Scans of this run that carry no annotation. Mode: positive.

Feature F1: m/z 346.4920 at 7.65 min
- 282.3215 (5)
- 310.2725 (13)
- 328.2755 (100)
- 329.2531 (22)

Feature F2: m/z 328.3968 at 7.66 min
- 247.2009 (5)
- 264.2582 (58)
- 265.2629 (12)
- 282.2715 (76)
- 283.2527 (15)
- 310.2346 (100)
- 311.2238 (23)

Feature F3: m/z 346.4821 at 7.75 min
- 310.2675 (14)
- 328.2568 (100)
- 329.2517 (24)

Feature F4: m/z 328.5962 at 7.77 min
- 247.2135 (5)
- 264.2169 (47)
- 265.2281 (7)
- 266.2386 (21)
- 282.2778 (61)
- 283.2159 (14)
- 284.2681 (29)
- 292.1730 (4)
- 310.2453 (100)
- 311.2184 (24)
- 312.2409 (7)

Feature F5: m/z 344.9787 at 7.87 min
- 241.1680 (7)
- 280.2794 (27)
- 281.2410 (14)
- 282.2614 (8)
- 291.1489 (5)
- 298.2466 (41)
- 299.2880 (9)
- 309.2441 (5)
- 326.2405 (100)
- 327.2314 (21)
- 328.2281 (9)

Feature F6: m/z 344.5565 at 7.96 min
- 240.1940 (11)
- 241.2254 (8)
- 280.2610 (38)
- 281.2227 (13)
- 282.2720 (8)
- 291.2542 (6)
- 298.2438 (52)
- 299.2673 (14)
- 308.2582 (7)
- 309.2291 (6)
- 310.2286 (10)
- 326.2051 (100)
- 327.2568 (24)
- 328.2577 (34)

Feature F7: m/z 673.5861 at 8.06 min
- 256.0901 (6)
- 301.1053 (7)
- 302.0859 (27)
- 303.0892 (5)
- 373.0752 (9)
- 390.0970 (6)
- 487.1032 (6)
- 520.1757 (100)
- 521.1953 (15)
- 628.2606 (6)
- 645.2870 (5)
- 656.1820 (7)

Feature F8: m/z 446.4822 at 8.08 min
- 241.0752 (4)
- 382.2512 (10)
- 399.2837 (17)
- 400.3538 (10)
- 409.2687 (11)
- 410.2884 (27)
- 411.1526 (5)
- 412.2697 (4)
- 427.3240 (37)
- 428.3021 (100)
- 429.2793 (28)
- 430.1614 (6)
- 437.7383 (7)
- 438.2262 (12)

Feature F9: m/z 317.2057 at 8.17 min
- 170.9810 (7)
- 214.9908 (5)
- 243.0701 (6)
- 245.0079 (34)
- 256.2598 (100)
- 257.0466 (5)
- 261.0223 (73)
- 262.0884 (11)
- 269.2163 (8)
- 271.2805 (5)
- 272.2048 (8)
- 298.2589 (13)
- 299.1471 (25)
- 300.1463 (17)

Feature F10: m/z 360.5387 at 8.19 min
- 264.2319 (5)
- 282.2260 (6)
- 324.2573 (44)
- 325.2673 (7)
- 341.2617 (15)
- 342.2736 (100)
- 343.2707 (14)

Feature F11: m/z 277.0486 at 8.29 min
- 147.1024 (22)
- 149.1607 (21)
- 161.1169 (22)
- 163.1593 (21)
- 171.0623 (24)
- 175.0887 (34)
- 189.0712 (25)
- 193.0798 (21)
- 207.1111 (48)
- 217.1503 (61)
- 221.1280 (27)
- 231.1389 (26)
- 241.1624 (100)
- 259.1770 (92)

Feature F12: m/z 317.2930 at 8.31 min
- 229.0827 (10)
- 243.1655 (9)
- 244.0849 (10)
- 257.2030 (10)
- 260.7764 (11)
- 271.2784 (10)
- 283.2072 (13)
- 287.0531 (11)
- 297.1193 (24)
- 298.2137 (100)
- 299.0458 (38)
- 299.2405 (43)
- 300.2888 (33)
- 301.2188 (14)

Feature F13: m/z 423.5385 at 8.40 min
- 182.9279 (38)
- 223.2098 (35)
- 295.0719 (99)
- 295.9903 (27)
- 307.1470 (69)
- 336.9906 (27)
- 339.1780 (35)
- 350.9483 (43)
- 369.1757 (100)
- 385.3099 (36)
- 393.2411 (31)
- 398.2405 (61)
- 407.0648 (34)
- 407.2545 (30)

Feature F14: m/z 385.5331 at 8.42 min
- 201.1352 (17)
- 213.0928 (12)
- 215.1282 (21)
- 217.1306 (12)
- 231.0798 (15)
- 255.1709 (13)
- 267.1721 (11)
- 275.1107 (11)
- 321.2028 (11)
- 339.2402 (23)
- 349.2244 (41)
- 350.2330 (10)
- 367.2088 (100)
- 368.1961 (28)

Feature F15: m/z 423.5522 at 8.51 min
- 279.0774 (20)
- 295.0183 (68)
- 323.1278 (41)
- 351.1199 (48)
- 362.2523 (22)
- 369.0496 (20)
- 387.2188 (28)
- 389.1831 (32)
- 393.2872 (20)
- 401.9479 (19)
- 404.3152 (38)
- 405.1967 (100)
- 406.3061 (20)
- 407.2426 (27)

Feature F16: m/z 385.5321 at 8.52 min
- 177.0922 (9)
- 203.1533 (12)
- 213.0646 (10)
- 215.1419 (9)
- 231.1194 (13)
- 257.1377 (10)
- 321.1875 (19)
- 326.2325 (22)
- 337.2074 (17)
- 339.1757 (25)
- 349.1758 (33)
- 350.2596 (10)
- 367.2310 (100)
- 368.1951 (34)

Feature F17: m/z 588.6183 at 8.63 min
- 227.9751 (5)
- 286.0578 (19)
- 314.1019 (7)
- 332.0626 (100)
- 333.0311 (17)
- 526.3386 (4)
- 553.3997 (5)
- 570.2973 (83)
- 571.2858 (34)
- 572.3281 (9)

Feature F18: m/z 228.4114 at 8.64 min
- 109.1441 (46)
- 111.0175 (25)
- 121.0526 (41)
- 126.9846 (19)
- 143.1053 (13)
- 149.0848 (23)
- 159.1770 (17)
- 165.1768 (9)
- 172.0211 (14)
- 191.2277 (100)
- 193.0843 (25)
- 199.0841 (65)
- 207.0211 (8)
- 209.1016 (89)

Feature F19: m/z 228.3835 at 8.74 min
- 111.1072 (35)
- 143.0215 (31)
- 145.1782 (18)
- 165.8936 (78)
- 170.9593 (30)
- 181.0845 (24)
- 186.1141 (21)
- 198.0554 (100)
- 199.1641 (20)
- 209.1382 (70)
- 211.0453 (39)

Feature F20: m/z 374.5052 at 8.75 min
- 296.2295 (5)
- 310.2759 (6)
- 314.2533 (44)
- 315.2487 (12)
- 338.3040 (10)
- 356.2538 (100)
- 357.3279 (39)

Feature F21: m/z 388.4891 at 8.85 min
- 282.2872 (5)
- 310.2567 (16)
- 311.2471 (6)
- 328.2494 (100)
- 329.2701 (19)
- 370.2988 (4)

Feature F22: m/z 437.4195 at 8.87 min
- 215.0844 (16)
- 242.9907 (19)
- 244.0216 (10)
- 303.0796 (100)
- 304.0824 (22)
- 378.9807 (13)
- 407.1756 (10)
- 418.3498 (18)
- 418.9830 (10)
- 419.2691 (12)
- 420.2766 (70)
- 420.3838 (13)
- 421.2780 (25)
- 421.5073 (15)

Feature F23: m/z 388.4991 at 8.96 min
- 282.3068 (6)
- 310.2510 (15)
- 311.1994 (4)
- 328.2435 (100)
- 329.2578 (22)
- 370.2076 (6)

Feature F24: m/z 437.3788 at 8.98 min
- 281.0372 (5)
- 293.1331 (5)
- 303.0605 (21)
- 377.2383 (4)
- 393.2338 (5)
- 418.2622 (5)
- 419.2574 (12)
- 420.3283 (100)
- 421.3486 (21)

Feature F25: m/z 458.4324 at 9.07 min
- 184.0941 (5)
- 300.2462 (5)
- 328.2622 (32)
- 329.2485 (10)
- 344.2497 (14)
- 345.2632 (15)
- 346.2612 (100)
- 347.2896 (18)
- 422.2121 (4)
- 438.2441 (6)
- 439.2277 (12)
- 440.3113 (44)
- 441.3626 (18)
- 442.3665 (6)

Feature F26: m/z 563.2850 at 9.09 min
- 236.0587 (5)
- 491.1885 (26)
- 492.1551 (6)
- 519.2047 (100)
- 520.1312 (29)
- 521.1798 (4)
- 530.1385 (4)
- 544.3365 (6)
- 545.3016 (8)
- 545.6219 (4)
- 546.2097 (5)
- 554.7323 (7)

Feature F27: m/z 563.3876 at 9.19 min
- 426.1438 (8)
- 465.1380 (9)
- 491.1246 (28)
- 492.1519 (11)
- 519.1704 (100)
- 520.1915 (35)
- 521.1649 (8)
- 526.3919 (6)
- 543.1967 (7)
- 544.3920 (96)
- 545.3015 (23)
- 545.4799 (7)
- 546.2396 (30)
- 547.3101 (9)

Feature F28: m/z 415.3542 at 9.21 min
- 119.0741 (100)
- 120.0150 (9)
- 127.0064 (6)
- 133.0387 (16)
- 151.0267 (7)
- 246.8764 (5)
- 259.0192 (5)
- 277.0666 (19)
- 279.0870 (12)
- 295.0454 (28)
- 295.9952 (5)
- 396.3346 (23)
- 397.1425 (23)
- 398.1684 (6)

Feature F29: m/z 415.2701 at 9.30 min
- 119.0692 (100)
- 127.0180 (7)
- 133.0905 (16)
- 259.0831 (7)
- 277.0509 (10)
- 295.0491 (33)
- 349.1598 (8)
- 354.3059 (17)
- 367.2304 (16)
- 378.2134 (6)
- 395.2846 (39)
- 396.2513 (55)
- 397.2401 (39)
- 398.1683 (11)

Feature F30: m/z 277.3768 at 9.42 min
- 121.1263 (23)
- 135.1031 (22)
- 147.1349 (17)
- 149.1074 (18)
- 161.0773 (18)
- 163.1774 (19)
- 175.0739 (28)
- 185.1185 (18)
- 207.0857 (62)
- 217.1604 (49)
- 221.0936 (24)
- 231.1982 (21)
- 241.1644 (92)
- 259.1494 (100)

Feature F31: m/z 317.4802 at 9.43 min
- 106.0934 (25)
- 149.0528 (20)
- 188.9906 (42)
- 199.1157 (22)
- 240.1396 (31)
- 255.0871 (29)
- 270.1666 (87)
- 271.0464 (70)
- 281.1077 (27)
- 282.1252 (26)
- 282.3323 (37)
- 299.1521 (100)
- 300.1070 (22)
- 308.0529 (20)

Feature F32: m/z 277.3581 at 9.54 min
- 121.0900 (42)
- 135.0815 (46)
- 149.1118 (46)
- 163.1304 (40)
- 175.1579 (25)
- 185.1299 (26)
- 201.0972 (30)
- 207.1150 (49)
- 217.1609 (40)
- 231.1534 (31)
- 241.1590 (77)
- 243.0190 (37)
- 257.1460 (61)
- 259.1372 (100)

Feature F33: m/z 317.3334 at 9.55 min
- 106.0689 (16)
- 175.0244 (12)
- 187.1037 (67)
- 188.0714 (23)
- 279.1606 (25)
- 280.2801 (12)
- 281.1886 (11)
- 282.3160 (10)
- 289.0477 (11)
- 297.1340 (95)
- 298.2322 (53)
- 299.1368 (100)
- 300.0103 (11)
- 306.1466 (12)

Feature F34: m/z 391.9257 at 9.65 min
- 132.0123 (40)
- 148.9399 (13)
- 249.0843 (13)
- 293.1945 (15)
- 317.2537 (19)
- 321.1470 (14)
- 324.2928 (17)
- 354.1894 (29)
- 355.3560 (13)
- 359.0415 (25)
- 372.2739 (100)
- 373.2065 (56)
- 374.1063 (14)
- 375.2099 (26)

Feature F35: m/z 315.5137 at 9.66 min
- 187.0736 (100)
- 188.0939 (13)
- 269.1609 (13)
- 298.3341 (5)

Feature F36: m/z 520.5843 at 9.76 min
- 184.0112 (100)
- 502.3118 (85)
- 503.2697 (20)

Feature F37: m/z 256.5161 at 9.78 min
- 127.0534 (40)
- 129.1158 (29)
- 130.0532 (71)
- 149.1822 (64)
- 165.1155 (38)
- 171.0685 (48)
- 181.0529 (61)
- 215.1782 (33)
- 215.9907 (45)
- 237.0640 (87)
- 237.2330 (100)
- 237.9498 (49)
- 239.0726 (31)
- 239.9902 (34)

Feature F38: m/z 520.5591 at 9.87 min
- 184.0437 (100)
- 502.2824 (97)
- 503.2611 (30)
- 504.3081 (9)

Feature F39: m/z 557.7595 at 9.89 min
- 279.1972 (20)
- 383.4189 (13)
- 401.3297 (23)
- 405.4184 (12)
- 409.2120 (17)
- 423.2661 (13)
- 427.2995 (14)
- 445.4460 (15)
- 473.3582 (14)
- 503.3997 (13)
- 521.4329 (100)
- 522.4379 (36)
- 539.3983 (94)
- 540.4135 (42)

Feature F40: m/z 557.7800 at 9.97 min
- 364.3255 (13)
- 415.2710 (19)
- 459.2261 (17)
- 498.3651 (11)
- 499.2262 (17)
- 511.2129 (12)
- 512.1890 (11)
- 521.3953 (53)
- 522.2905 (23)
- 538.2486 (88)
- 539.3212 (100)
- 540.2499 (51)
- 540.3810 (12)
- 541.3477 (17)

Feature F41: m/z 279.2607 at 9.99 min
- 109.1160 (31)
- 133.0621 (26)
- 137.0561 (29)
- 149.0327 (30)
- 161.1685 (30)
- 163.1384 (36)
- 173.0937 (42)
- 177.1122 (26)
- 195.0943 (29)
- 219.1405 (36)
- 223.1810 (38)
- 243.1502 (82)
- 259.1685 (27)
- 261.1622 (100)

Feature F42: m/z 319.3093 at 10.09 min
- 135.1154 (7)
- 175.0220 (5)
- 189.1355 (8)
- 206.9867 (6)
- 218.8790 (13)
- 241.2095 (5)
- 247.1468 (7)
- 268.8655 (8)
- 271.1361 (5)
- 283.0605 (9)
- 299.0899 (7)
- 301.1865 (100)
- 302.2006 (24)
- 317.0173 (8)

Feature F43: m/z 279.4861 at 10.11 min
- 109.1406 (29)
- 123.1122 (25)
- 137.0746 (26)
- 149.1064 (17)
- 151.0909 (15)
- 165.0855 (17)
- 173.1414 (34)
- 177.0771 (28)
- 187.1173 (19)
- 195.1134 (21)
- 209.1542 (24)
- 223.0886 (17)
- 243.1572 (100)
- 261.1555 (58)

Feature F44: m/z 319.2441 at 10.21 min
- 109.0966 (28)
- 219.0249 (64)
- 256.2138 (26)
- 271.1197 (28)
- 274.2196 (32)
- 280.1113 (27)
- 287.0217 (47)
- 290.1504 (53)
- 296.1424 (60)
- 299.1035 (100)
- 301.2549 (89)
- 309.1780 (49)
- 310.1745 (27)
- 311.7190 (35)

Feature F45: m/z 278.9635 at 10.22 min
- 121.1348 (40)
- 135.1107 (44)
- 149.1284 (69)
- 161.0752 (37)
- 163.1299 (34)
- 175.1104 (32)
- 207.0940 (31)
- 221.1127 (52)
- 231.1591 (34)
- 235.0957 (27)
- 241.1813 (73)
- 243.1464 (27)
- 259.1313 (100)
- 261.1358 (31)

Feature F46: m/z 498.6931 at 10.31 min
- 236.1247 (15)
- 480.3203 (100)
- 481.3143 (30)
- 482.3228 (5)

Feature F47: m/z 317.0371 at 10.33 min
- 133.0856 (42)
- 155.8969 (45)
- 161.0582 (42)
- 225.1153 (27)
- 233.2696 (70)
- 237.1466 (37)
- 241.1973 (58)
- 269.2408 (35)
- 288.1158 (32)
- 297.1452 (100)
- 297.2993 (50)
- 298.1766 (97)
- 299.0531 (40)
- 314.1169 (53)

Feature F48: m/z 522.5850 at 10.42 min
- 184.0153 (100)
- 185.0205 (7)
- 504.3250 (85)
- 505.3254 (21)

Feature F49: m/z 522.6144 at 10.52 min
- 184.0598 (100)
- 185.0178 (5)
- 503.2349 (5)
- 504.2964 (81)
- 505.2760 (17)

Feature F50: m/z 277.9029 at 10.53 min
- 149.0042 (100)
- 204.9216 (33)
- 223.0541 (4)

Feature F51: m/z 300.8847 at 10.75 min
- 159.0861 (7)
- 187.0766 (16)
- 214.9860 (17)
- 218.9534 (7)
- 245.0437 (31)
- 267.1656 (11)
- 270.3028 (9)
- 278.7613 (11)
- 279.3341 (8)
- 281.1623 (100)
- 281.9455 (13)
- 282.2269 (43)
- 283.2249 (44)
- 285.8027 (7)

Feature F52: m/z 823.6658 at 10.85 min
- 423.1795 (35)
- 477.1830 (20)
- 569.1860 (41)
- 570.2787 (8)
- 623.2219 (100)
- 624.2445 (37)
- 641.2823 (12)
- 677.2974 (48)
- 678.2389 (7)
- 695.3292 (22)
- 751.3129 (38)
- 752.2687 (20)
- 769.3491 (52)
- 770.2964 (19)

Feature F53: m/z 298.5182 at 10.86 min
- 261.2061 (14)
- 279.1731 (100)
- 280.1544 (12)

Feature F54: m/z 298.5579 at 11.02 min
- 125.0169 (5)
- 138.8972 (27)
- 183.0987 (37)
- 184.1778 (9)
- 191.2390 (6)
- 194.1793 (13)
- 243.9587 (5)
- 270.3341 (23)
- 278.9299 (100)
- 279.1930 (79)
- 280.0840 (100)
- 281.1781 (62)

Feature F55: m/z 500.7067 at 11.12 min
- 236.0703 (10)
- 359.1519 (12)
- 481.3181 (12)
- 482.3529 (100)
- 483.3733 (32)
- 484.3340 (10)
- 485.2614 (29)

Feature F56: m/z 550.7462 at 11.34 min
- 236.0743 (100)
- 237.0264 (13)
- 237.9964 (8)
- 294.0681 (13)
- 504.3220 (5)
- 532.3320 (5)

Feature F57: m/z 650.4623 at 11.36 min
- 236.0576 (100)
- 237.0363 (10)
- 238.0613 (15)
- 272.1678 (7)
- 294.0911 (21)
- 548.3983 (8)
- 574.3502 (43)
- 575.3359 (32)
- 576.3197 (8)
- 586.1522 (7)
- 586.3088 (5)
- 604.4293 (9)
- 627.1522 (5)
- 632.4043 (13)

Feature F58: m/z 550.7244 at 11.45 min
- 236.0450 (100)
- 237.0011 (17)
- 238.0148 (8)
- 272.1141 (4)
- 294.0049 (12)
- 294.9886 (4)
- 403.1630 (5)
- 438.2001 (6)
- 504.0719 (4)
- 504.3495 (7)
- 531.2737 (6)
- 532.1644 (12)
- 533.2273 (9)
- 534.2848 (7)

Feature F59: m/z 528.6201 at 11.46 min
- 154.0450 (5)
- 172.0276 (6)
- 255.0969 (5)
- 272.2086 (4)
- 273.0999 (17)
- 384.3061 (5)
- 510.3521 (100)
- 511.3222 (59)
- 512.3217 (15)

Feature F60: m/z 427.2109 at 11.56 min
- 281.1047 (10)
- 315.1364 (6)
- 339.2032 (5)
- 354.3040 (8)
- 365.1467 (100)
- 366.2289 (22)
- 367.3016 (6)
- 369.2330 (5)
- 381.2795 (7)
- 391.2983 (5)
- 407.2859 (31)
- 408.2289 (19)
- 409.2457 (26)
- 410.2952 (11)

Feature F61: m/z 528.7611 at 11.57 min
- 171.0424 (7)
- 255.0945 (6)
- 259.0441 (5)
- 273.1042 (8)
- 429.1227 (5)
- 483.2242 (5)
- 509.4092 (8)
- 510.3461 (100)
- 511.3276 (56)
- 512.3306 (20)
- 519.7731 (9)
- 520.3323 (4)

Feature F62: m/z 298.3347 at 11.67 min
- 233.2325 (36)
- 241.0239 (38)
- 243.1699 (34)
- 251.2038 (33)
- 253.1646 (37)
- 254.2355 (40)
- 260.9987 (20)
- 262.2737 (22)
- 270.2214 (33)
- 275.0224 (28)
- 278.9313 (34)
- 279.2115 (91)
- 280.2122 (100)
- 281.1231 (58)

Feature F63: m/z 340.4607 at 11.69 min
- 154.1463 (15)
- 175.1631 (18)
- 200.0531 (9)
- 245.1526 (16)
- 263.2400 (39)
- 279.1984 (9)
- 280.2860 (53)
- 283.0588 (9)
- 289.0820 (11)
- 298.2961 (100)
- 299.2909 (20)
- 303.2338 (14)
- 321.2315 (38)
- 322.2157 (41)

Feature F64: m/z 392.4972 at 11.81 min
- 131.0924 (33)
- 145.0574 (42)
- 159.1044 (42)
- 172.0991 (98)
- 173.0993 (58)
- 174.1024 (100)
- 215.1339 (32)
- 226.1326 (33)
- 252.1225 (40)
- 267.1722 (34)
- 268.1651 (64)
- 363.2945 (43)
- 364.2936 (43)
- 375.2992 (46)

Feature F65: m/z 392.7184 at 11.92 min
- 172.1168 (18)
- 249.0870 (18)
- 265.0875 (20)
- 266.1668 (29)
- 267.1954 (41)
- 268.1351 (27)
- 305.1779 (16)
- 330.3159 (43)
- 332.1692 (20)
- 333.2393 (17)
- 348.2274 (44)
- 373.2870 (100)
- 374.2515 (48)
- 375.2776 (42)

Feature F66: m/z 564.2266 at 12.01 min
- 236.0532 (78)
- 335.1377 (14)
- 528.2313 (28)
- 530.1351 (13)
- 530.4955 (16)
- 531.3179 (15)
- 536.2429 (14)
- 544.3403 (14)
- 545.2092 (40)
- 545.5557 (12)
- 546.2949 (100)
- 547.1137 (34)
- 547.3290 (37)
- 548.3857 (20)

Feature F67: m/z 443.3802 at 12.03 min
- 230.1733 (15)
- 271.1244 (14)
- 301.2013 (14)
- 311.2356 (100)
- 315.1927 (11)
- 325.2937 (17)
- 360.1613 (12)
- 400.3114 (13)
- 405.1778 (24)
- 409.2638 (12)
- 423.2939 (55)
- 424.2782 (62)
- 425.2820 (98)
- 426.2346 (40)

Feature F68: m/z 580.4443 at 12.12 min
- 214.0549 (29)
- 227.9216 (28)
- 242.0248 (20)
- 271.0242 (34)
- 284.0436 (29)
- 302.0456 (100)
- 302.9586 (17)
- 459.3359 (17)
- 520.2681 (24)
- 533.2363 (20)
- 546.3500 (16)
- 550.2416 (18)
- 560.4152 (19)
- 562.2723 (33)

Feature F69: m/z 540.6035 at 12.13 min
- 161.0653 (27)
- 173.1144 (15)
- 179.0575 (32)
- 187.1302 (15)
- 208.0843 (12)
- 243.1895 (28)
- 246.0896 (23)
- 248.0310 (28)
- 261.1796 (100)
- 262.1802 (16)
- 264.0622 (26)
- 282.1379 (20)
- 509.2039 (13)
- 522.2484 (32)

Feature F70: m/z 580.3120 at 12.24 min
- 236.0560 (100)
- 237.0890 (12)
- 238.0599 (19)
- 294.0976 (88)
- 295.1009 (11)
- 302.0377 (8)
- 324.1518 (5)
- 516.3528 (7)
- 534.4420 (10)
- 560.2198 (9)
- 560.5133 (10)
- 561.4388 (14)
- 562.4646 (26)
- 563.2536 (11)

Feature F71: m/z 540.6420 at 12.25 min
- 160.9830 (12)
- 243.1608 (17)
- 261.2019 (32)
- 262.2373 (15)
- 264.0526 (13)
- 325.2744 (17)
- 411.2957 (100)
- 435.2635 (13)
- 480.2833 (12)
- 482.2839 (9)
- 495.2381 (10)
- 522.2922 (37)
- 523.3043 (39)
- 524.4355 (12)

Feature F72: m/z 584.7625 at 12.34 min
- 264.2465 (8)
- 310.2284 (45)
- 311.2633 (9)
- 328.2488 (18)
- 548.4889 (73)
- 549.4843 (41)
- 550.4789 (7)
- 566.4836 (100)
- 567.5038 (38)
- 568.4547 (4)

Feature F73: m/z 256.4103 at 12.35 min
- 102.0839 (5)
- 123.0897 (12)
- 139.1825 (5)
- 153.0992 (5)
- 157.0391 (9)
- 163.1166 (9)
- 171.1154 (8)
- 213.2684 (5)
- 218.7899 (4)
- 219.1718 (47)
- 220.0844 (6)
- 237.1626 (100)
- 238.1622 (18)

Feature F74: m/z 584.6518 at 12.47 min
- 264.2341 (9)
- 310.2440 (35)
- 311.2892 (11)
- 327.3738 (5)
- 328.2722 (9)
- 371.1479 (20)
- 547.4512 (6)
- 548.4751 (64)
- 549.4729 (39)
- 550.4088 (18)
- 565.4678 (52)
- 566.4224 (100)
- 567.4434 (30)
- 568.3825 (10)

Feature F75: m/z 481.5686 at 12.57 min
- 355.2006 (100)
- 356.1958 (19)
- 453.3448 (20)

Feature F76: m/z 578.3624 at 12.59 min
- 236.0569 (100)
- 237.0954 (12)
- 294.1010 (10)
- 350.7259 (12)
- 351.2014 (14)
- 404.1997 (13)
- 405.2070 (9)
- 414.2017 (15)
- 531.0488 (8)
- 532.2817 (27)
- 560.4775 (34)
- 562.4069 (12)
- 569.3334 (32)
- 569.7969 (16)

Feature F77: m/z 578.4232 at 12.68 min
- 227.0108 (7)
- 228.0713 (8)
- 236.1044 (9)
- 270.0753 (6)
- 298.2526 (7)
- 301.1436 (7)
- 419.2056 (7)
- 459.2520 (16)
- 488.2571 (68)
- 531.2544 (19)
- 532.2465 (100)
- 558.3921 (7)
- 560.3999 (14)
- 562.2914 (13)

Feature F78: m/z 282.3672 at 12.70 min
- 109.0489 (10)
- 111.0391 (9)
- 135.1424 (12)
- 149.0820 (22)
- 163.1116 (11)
- 177.1636 (11)
- 245.1548 (21)
- 246.1673 (12)
- 247.2132 (100)
- 248.2371 (14)
- 263.1488 (50)
- 263.2691 (9)
- 265.1786 (65)
- 266.2144 (14)

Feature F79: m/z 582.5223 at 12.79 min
- 213.9924 (22)
- 227.0681 (12)
- 227.9796 (16)
- 242.0682 (7)
- 243.0078 (6)
- 271.0467 (22)
- 283.9696 (7)
- 302.0371 (100)
- 303.1172 (10)
- 457.2882 (6)
- 534.1963 (7)
- 535.0951 (6)
- 548.4668 (9)
- 564.2532 (7)

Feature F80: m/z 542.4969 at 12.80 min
- 161.0601 (68)
- 178.0586 (31)
- 179.0669 (15)
- 202.0746 (14)
- 208.0738 (26)
- 230.0714 (17)
- 245.2065 (60)
- 246.0707 (13)
- 247.9910 (97)
- 249.0585 (22)
- 261.2229 (12)
- 263.1813 (100)
- 492.2608 (17)
- 524.3047 (24)

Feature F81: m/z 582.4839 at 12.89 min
- 213.8801 (40)
- 271.1035 (31)
- 284.0432 (24)
- 302.0077 (67)
- 489.2508 (36)
- 501.3235 (27)
- 532.2259 (48)
- 533.1914 (49)
- 562.2784 (23)
- 563.2088 (57)
- 563.4347 (81)
- 564.3719 (100)
- 565.4151 (38)
- 566.4969 (33)

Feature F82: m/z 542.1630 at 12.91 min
- 161.0598 (33)
- 178.0447 (30)
- 179.0718 (19)
- 208.1069 (20)
- 243.2189 (34)
- 246.0713 (23)
- 248.0033 (72)
- 261.1705 (100)
- 262.1461 (28)
- 263.1575 (24)
- 282.0616 (31)
- 522.3781 (20)
- 523.3853 (18)
- 524.3335 (17)

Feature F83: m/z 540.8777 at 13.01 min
- 161.0469 (28)
- 179.0427 (23)
- 243.1943 (29)
- 244.2446 (21)
- 248.0216 (33)
- 261.1840 (89)
- 262.2264 (22)
- 280.0942 (52)
- 505.3112 (100)
- 506.2741 (35)
- 522.2969 (53)
- 522.4776 (30)
- 523.4216 (50)
- 524.4720 (26)

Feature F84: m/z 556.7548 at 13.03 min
- 278.0648 (10)
- 282.2497 (100)
- 283.2503 (27)
- 300.2842 (53)
- 301.2477 (21)
- 496.2442 (7)
- 520.4877 (38)
- 521.5193 (10)
- 537.4066 (9)
- 538.1616 (11)
- 538.5197 (73)
- 539.4849 (24)
- 539.6581 (7)
- 540.3429 (23)

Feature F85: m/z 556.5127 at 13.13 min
- 282.3102 (34)
- 283.2314 (10)
- 298.2581 (100)
- 299.2516 (39)
- 300.2428 (29)
- 464.2380 (14)
- 508.2897 (17)
- 509.2112 (11)
- 520.4894 (11)
- 536.6653 (10)
- 537.4032 (28)
- 538.4368 (35)
- 538.6594 (9)
- 539.3390 (12)

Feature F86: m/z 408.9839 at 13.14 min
- 221.1359 (16)
- 223.0680 (21)
- 227.1268 (11)
- 249.0644 (13)
- 265.1050 (18)
- 267.1588 (33)
- 283.1879 (15)
- 284.1117 (24)
- 285.1448 (19)
- 321.1286 (16)
- 362.2459 (16)
- 365.2548 (22)
- 389.2127 (35)
- 391.2617 (100)

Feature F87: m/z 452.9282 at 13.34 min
- 172.1586 (5)
- 184.1324 (6)
- 310.3270 (14)
- 312.3441 (100)
- 313.3716 (22)
- 392.2971 (36)
- 393.2602 (12)
- 413.0956 (4)
- 434.1848 (4)

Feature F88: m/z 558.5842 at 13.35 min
- 227.0305 (43)
- 245.9657 (32)
- 252.9904 (32)
- 278.0858 (66)
- 296.2184 (37)
- 302.0400 (100)
- 474.2987 (25)
- 485.3129 (65)
- 490.0532 (31)
- 500.2619 (59)
- 519.2568 (26)
- 540.2180 (84)
- 542.3166 (50)
- 550.2717 (28)

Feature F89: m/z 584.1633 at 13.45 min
- 228.0659 (32)
- 246.0560 (15)
- 271.0448 (21)
- 284.0272 (13)
- 302.0333 (60)
- 490.2521 (100)
- 491.2366 (37)
- 533.2142 (39)
- 534.2437 (80)
- 535.2472 (47)
- 537.2427 (13)
- 564.2476 (63)
- 565.2892 (19)
- 566.3322 (13)

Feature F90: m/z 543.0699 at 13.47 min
- 161.0680 (53)
- 175.1324 (12)
- 178.0541 (25)
- 202.0470 (11)
- 208.0722 (9)
- 220.0821 (13)
- 230.0579 (14)
- 245.2033 (32)
- 246.1783 (11)
- 248.0377 (100)
- 249.0410 (18)
- 263.1832 (57)
- 264.2216 (12)
- 280.0428 (9)

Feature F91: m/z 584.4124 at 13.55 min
- 228.0133 (45)
- 282.2068 (31)
- 297.1152 (38)
- 302.0327 (94)
- 310.2982 (44)
- 470.2616 (35)
- 472.3536 (56)
- 491.2460 (38)
- 534.3162 (42)
- 535.2647 (38)
- 536.1775 (67)
- 565.1586 (49)
- 566.4833 (100)
- 567.3854 (50)

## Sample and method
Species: Fungi
MS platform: amaZon X
Study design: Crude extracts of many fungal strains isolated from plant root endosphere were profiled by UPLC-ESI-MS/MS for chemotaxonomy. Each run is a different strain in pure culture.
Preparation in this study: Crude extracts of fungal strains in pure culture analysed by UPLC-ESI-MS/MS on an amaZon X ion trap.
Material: crude extract of pure fungal culture
Setting: root endosphere isolate
Method: UPLC-ESI-MS/MS, amaZon X
Study: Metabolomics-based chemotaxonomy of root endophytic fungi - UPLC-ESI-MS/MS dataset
